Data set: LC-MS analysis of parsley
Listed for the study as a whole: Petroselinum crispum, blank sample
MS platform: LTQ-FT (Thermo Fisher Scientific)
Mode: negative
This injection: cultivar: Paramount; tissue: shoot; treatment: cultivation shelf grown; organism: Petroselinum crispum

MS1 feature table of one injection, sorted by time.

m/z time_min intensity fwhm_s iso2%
1343.9037 51.79 3.6e4 25 -
1354.0178 51.79 3.2e4 23 -
900.3666 51.79 3.1e4 13 -
511.2396 51.79 3.0e4 15 -
559.4543 51.79 2.7e4 21 -
519.5895 51.79 2.7e4 25 -
1137.5757 51.79 2.6e4 6 -
789.6585 51.82 3.2e4 22 -
909.4715 51.82 2.8e4 23 -
711.3271 51.82 2.5e4 23 -
851.3928 51.82 2.5e4 15 -
706.2077 51.82 2.3e4 17 -
1043.2326 51.90 5.4e4 16 22
933.4716 51.90 3.0e4 12 -
1143.4531 51.92 5.4e4 14 -
851.3559 51.92 4.9e4 22 -
509.2395 51.92 2.6e4 9 -
614.2213 51.92 2.4e4 9 -
789.2817 51.95 4.6e4 18 -
1159.4687 51.95 4.1e4 11 27
961.2414 51.95 3.6e4 13 -
697.2710 51.95 3.2e4 15 -
614.2068 51.95 2.3e4 18 -
1027.4612 51.98 8.4e4 13 17
845.3821 51.98 5.4e4 11 -
995.3045 51.98 2.2e4 11 -
510.2193 52.02 4.8e4 20 -
1167.4523 52.02 3.1e4 10 -
690.9911 52.02 2.4e4 13 -
1098.3779 52.02 2.2e4 18 -
614.2159 52.02 2.1e4 15 -
875.3557 52.05 4.4e4 14 -
557.1876 52.09 3.4e4 15 -
1141.4013 52.09 3.0e4 14 24
1117.4003 52.09 2.7e4 18 -
649.1770 52.12 6.3e4 17 8
383.1347 52.12 5.6e4 19 -
991.2524 52.12 3.1e4 15 -
1207.2806 52.15 2.6e4 24 32
573.2555 52.15 2.2e4 36 -
603.1356 52.19 4.4e4 22 -
699.2498 52.23 4.2e4 18 -
709.1620 52.27 4.7e4 16 -
687.2864 52.27 3.2e4 16 -
663.1564 52.27 2.3e4 14 -
591.3384 52.27 2.1e4 16 -
625.2711 52.31 5.0e4 21 -
413.1453 52.31 2.9e4 14 -
527.2435 52.35 2.8e4 14 -
481.2292 52.38 7.3e4 16 6
781.1982 52.38 4.6e4 16 -
567.2295 52.38 3.7e4 38 -
577.2868 52.42 2.9e4 25 -
617.2812 52.42 2.1e4 25 -
577.2306 52.46 3.5e4 14 -
639.1356 52.50 2.2e4 18 -
471.1296 52.50 2.2e4 18 -
685.3802 52.54 3.0e4 28 -
919.2879 52.54 2.9e4 18 -
779.2037 52.58 7.5e4 14 -
751.1877 52.61 4.5e4 16 -
721.1616 52.61 2.3e4 14 -
495.2446 52.73 2.2e4 16 -
781.2197 52.77 4.6e4 19 11
635.1617 52.77 3.1e4 21 -
681.1668 52.77 3.0e4 16 -
749.2296 52.81 7.7e4 16 8
625.2347 52.81 3.4e4 21 -
447.2236 52.85 5.6e4 16 -
718.1746 52.85 4.4e4 21 -
781.1981 52.85 2.9e4 23 -
510.2193 52.85 2.4e4 16 -
489.2341 52.85 2.1e4 14 -
613.2501 52.92 5.3e4 16 -
991.3461 52.96 2.4e4 28 -
487.1246 52.96 2.2e4 35 -
775.3026 53.00 8.8e4 16 9
863.3346 53.00 3.4e4 16 -
719.2188 53.00 2.9e4 16 -
855.1993 53.04 2.7e4 19 -
751.1879 53.04 2.4e4 16 -
701.2654 53.08 3.4e4 16 -
849.2463 53.12 4.4e4 18 14
993.3618 53.16 3.9e4 16 18
541.2502 53.19 1.0e5 15 -
631.2241 53.19 9.5e4 13 7
535.2395 53.19 4.2e4 13 -
583.1668 53.19 3.5e4 15 -
579.2295 53.19 3.4e4 15 -
645.2561 53.23 4.7e4 15 -
567.2295 53.23 4.1e4 22 -
589.1561 53.27 3.9e4 15 -
495.2446 53.27 3.6e4 19 -
507.1509 53.30 2.5e4 17 -
509.1663 53.30 2.4e4 15 -
423.2235 53.33 6.8e4 14 -
486.2193 53.33 2.3e4 14 -
471.1296 53.40 5.3e4 31 -
631.1666 53.40 4.2e4 28 -
1041.2894 53.40 2.1e4 17 -
685.3800 53.44 3.5e4 17 -
613.2500 53.47 8.4e4 16 -
481.2292 53.47 4.1e4 15 -
623.1979 53.47 2.9e4 22 -
529.1352 53.51 3.6e4 23 -
991.3458 53.55 2.8e4 16 -
719.2187 53.55 2.2e4 18 -
637.2710 53.59 2.6e4 14 -
815.2763 53.63 4.8e4 16 12
863.3340 53.75 7.3e4 16 12
795.1779 53.75 4.8e4 14 8
631.2243 53.75 4.1e4 16 -
500.2350 53.75 2.3e4 25 -
877.2767 53.78 6.8e4 16 11
437.2391 53.78 5.0e4 20 -
813.2239 53.82 2.8e4 23 -
579.2296 53.89 9.2e4 18 -
617.2615 53.89 4.8e4 20 -
805.7211 53.93 5.7e4 14 -
688.1824 53.93 2.9e4 16 -
733.2349 53.93 2.7e4 16 -
495.2448 54.00 3.0e4 16 -
679.1879 54.00 2.8e4 16 -
771.3811 54.04 2.7e4 21 -
633.1825 54.04 2.2e4 16 -
651.3226 54.08 5.5e4 14 -
993.3617 54.12 7.4e4 16 15
1033.3200 54.16 2.4e4 14 22
577.2867 54.20 7.0e4 16 -
509.2240 54.20 6.5e4 16 -
517.1927 54.20 6.1e4 16 -
471.1871 54.20 2.3e4 16 -
534.1828 54.20 2.1e4 16 -
481.2291 54.23 4.3e4 15 -
1095.3940 54.23 2.6e4 22 15
551.3438 54.27 2.9e4 42 -
773.2875 54.31 2.2e4 15 -
669.1460 54.45 3.6e4 18 -
1095.2788 54.45 3.0e4 13 19
1021.3196 54.49 9.6e4 16 16
551.2134 54.49 2.9e4 16 -
1025.2933 54.53 4.9e4 16 18
683.1610 54.53 3.5e4 18 -
575.2711 54.53 3.4e4 16 -
807.2375 54.53 3.1e4 14 -
371.1247 54.57 2.2e4 14 -
659.2716 54.64 1.1e5 18 7
1199.3482 54.64 3.1e4 14 26
709.2709 54.68 2.4e4 14 -
597.2551 54.72 7.4e4 16 -
500.2349 54.72 7.2e4 20 -
673.2511 54.72 4.5e4 16 -
909.3769 54.72 3.8e4 23 18
1081.4151 54.76 3.0e4 29 -
1087.3885 54.76 2.5e4 20 20
473.2159 54.76 2.2e4 22 32
617.2615 54.83 4.8e4 17 -
572.2562 54.90 4.8e4 13 -
509.2604 54.94 1.0e5 17 -
1125.4414 54.97 3.9e4 13 -
731.1828 55.01 3.0e4 20 -
1053.4221 55.01 2.5e4 15 -
1003.2530 55.05 6.3e4 18 20
957.3051 55.05 3.5e4 15 -
557.1135 55.05 2.8e4 22 -
659.2559 55.05 2.7e4 26 -
1207.2805 55.09 5.3e4 27 20
852.2766 55.09 2.8e4 13 -
1257.3921 55.09 2.1e4 13 -
1089.4214 55.12 7.9e4 14 17
614.2009 55.12 2.7e4 40 -
690.9752 55.12 2.5e4 27 -
552.7825 55.12 2.3e4 36 -
469.1505 55.12 2.1e4 25 -
836.1998 55.16 5.5e4 20 -
691.1520 55.16 2.6e4 27 -
1115.7717 55.20 2.4e4 18 -
1127.6508 55.20 2.4e4 37 -
653.1513 55.20 2.3e4 14 -
614.2173 55.20 2.2e4 31 -
745.2354 55.24 8.7e4 16 8
560.1482 55.24 2.5e4 29 -
865.2210 55.24 2.4e4 23 -
557.1074 55.27 2.2e4 27 -
1087.3108 55.27 2.1e4 18 -
953.2734 55.31 2.8e4 16 -
557.1151 55.31 2.7e4 33 -
614.2102 55.31 2.1e4 11 -
495.2450 55.35 5.5e4 15 -
829.2203 55.35 4.9e4 20 19
1007.3782 55.35 4.7e4 13 16
591.3387 55.35 3.0e4 45 -
1149.4783 55.35 2.1e4 20 -
437.2392 55.42 9.3e4 20 -
909.3777 55.45 5.1e4 15 14
943.2680 55.45 3.7e4 15 18
1139.3277 55.45 2.3e4 15 30
837.2467 55.52 3.4e4 20 -
659.2721 55.52 3.3e4 24 -
509.2603 55.60 5.6e4 14 -
